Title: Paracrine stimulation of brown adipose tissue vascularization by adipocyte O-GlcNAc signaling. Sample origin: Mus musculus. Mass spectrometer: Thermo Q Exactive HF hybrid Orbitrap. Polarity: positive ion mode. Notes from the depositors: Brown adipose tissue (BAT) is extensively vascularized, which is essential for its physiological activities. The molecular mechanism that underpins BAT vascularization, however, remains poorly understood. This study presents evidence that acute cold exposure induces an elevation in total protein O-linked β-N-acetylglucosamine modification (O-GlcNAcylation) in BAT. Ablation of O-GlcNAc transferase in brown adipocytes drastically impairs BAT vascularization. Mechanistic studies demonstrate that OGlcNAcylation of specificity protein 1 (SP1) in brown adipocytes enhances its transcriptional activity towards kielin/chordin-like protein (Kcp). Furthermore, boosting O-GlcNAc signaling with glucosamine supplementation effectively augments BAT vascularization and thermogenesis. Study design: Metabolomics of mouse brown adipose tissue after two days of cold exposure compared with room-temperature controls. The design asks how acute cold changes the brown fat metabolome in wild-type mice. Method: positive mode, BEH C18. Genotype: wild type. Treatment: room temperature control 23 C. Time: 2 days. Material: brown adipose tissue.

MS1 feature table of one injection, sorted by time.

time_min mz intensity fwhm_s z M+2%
12.28 172.0946 3.7e6 50 - -
12.30 169.1202 9.1e5 159 - -
12.32 102.0915 5.2e5 160 - -
12.35 134.9966 1.4e6 4 - -
12.37 87.0792 4.5e5 14 - -
12.39 99.0418 3.5e5 26 - -
12.39 553.4604 3.0e5 5 1 -
12.42 615.4962 3.3e5 5 1 -
12.46 127.0731 3.9e5 171 - -
12.47 157.0838 7.5e5 156 - -
12.48 173.0787 1.1e6 170 - -
12.48 145.0473 8.4e5 21 - -
12.48 570.2831 3.5e5 14 1 -
12.51 115.0368 1.4e6 26 - -
12.52 641.5118 4.2e5 4 1 -
12.53 158.1542 3.2e5 191 - -
12.57 161.0297 6.1e5 142 - -
12.59 145.0348 1.2e6 67 1 15
12.59 129.9811 5.0e5 2 - -
12.59 121.0166 4.8e5 13 - -
12.59 120.0199 4.5e5 9 - -
12.59 104.0308 3.0e5 17 - -
12.60 105.0386 5.4e5 16 - -
12.60 282.9050 2.8e5 6 - -
12.61 165.0053 8.2e5 10 - -
12.61 131.0018 7.0e5 13 - -
12.61 180.9019 6.4e5 8 - -
12.61 110.0089 6.1e5 7 - -
12.61 117.9458 5.8e5 7 - -
12.61 186.0086 5.4e5 5 - -
12.61 143.0018 3.4e5 7 - -
12.61 85.9560 3.1e5 8 - -
12.62 176.9847 4.3e6 3 - -
12.62 119.0191 3.5e6 17 - -
12.62 179.0229 2.9e6 8 - -
12.62 158.0127 2.2e6 6 - -
12.62 193.0387 1.9e6 9 - -
12.62 96.9720 1.5e6 6 - -
12.62 143.9970 1.4e6 6 - -
12.62 102.0093 1.4e6 8 - -
12.62 181.9032 1.2e6 6 - -
12.62 158.9725 1.1e6 6 - -
12.62 87.9716 1.1e6 5 - -
12.62 159.9565 1.1e6 6 - -
12.62 134.0356 1.0e6 13 - -
12.62 217.0749 1.0e6 5 - -
12.62 191.9828 7.6e5 17 - -
12.62 174.9915 7.2e5 4 - -
12.62 198.9404 5.7e5 4 - -
12.62 188.9186 5.2e5 5 - -
12.62 207.0543 4.7e5 6 - -
12.62 171.9929 4.7e5 6 - -
12.62 151.0454 4.5e5 9 - -
12.62 474.8337 4.4e5 3 - -
12.62 129.0035 4.4e5 7 - -
12.62 292.6184 4.3e5 3 - -
12.62 204.0191 4.3e5 6 - -
12.62 250.1778 4.2e5 8 - -
12.62 87.9560 4.2e5 6 - -
12.62 98.9755 4.2e5 8 - -
12.62 117.9822 3.9e5 6 - -
12.62 304.6185 3.9e5 7 - -
12.62 157.9772 3.6e5 6 - -
12.62 126.9826 3.5e5 5 - -
12.62 115.0068 3.3e5 9 - -
12.62 88.5152 2.9e5 5 - -
12.63 191.0230 4.7e6 6 1 -
12.63 149.9722 4.1e6 6 - -
12.63 203.0594 4.0e6 6 1 -
12.63 189.0437 3.8e6 6 1 -
12.63 248.9006 3.4e6 5 - -
12.63 246.9439 2.8e6 4 - -
12.63 261.9193 2.7e6 4 - -
12.63 232.9283 2.5e6 4 - -
12.63 172.9882 2.0e6 5 - -
12.63 171.0331 1.9e6 5 - -
12.63 247.9037 1.8e6 4 - -
12.63 162.9916 1.8e6 5 - -
12.63 157.0175 1.5e6 5 - -
12.63 344.8754 1.4e6 4 - -
12.63 194.1155 1.3e6 6 - -
12.63 128.9640 1.0e6 4 - -
12.63 277.8916 8.1e5 5 - -
12.63 245.8654 7.8e5 4 - -
12.63 92.9498 7.0e5 5 - -
12.63 209.0335 6.9e5 6 - -
12.63 179.9030 6.3e5 8 - -
12.63 366.2316 5.6e5 7 - -
12.63 185.0488 5.2e5 5 - -
12.63 319.1944 5.0e5 6 - -
12.63 90.9485 4.6e5 2 - -
12.63 219.0542 4.5e5 9 - -
12.63 247.0854 4.3e5 9 - -
12.63 295.1944 4.2e5 8 - -
12.63 235.0855 4.2e5 6 - -
12.63 264.9544 4.0e5 4 - -
12.63 263.8761 3.9e5 4 - -
12.63 231.0905 3.9e5 8 - -
12.63 210.0894 3.8e5 5 - -
12.63 138.9896 3.7e5 7 - -
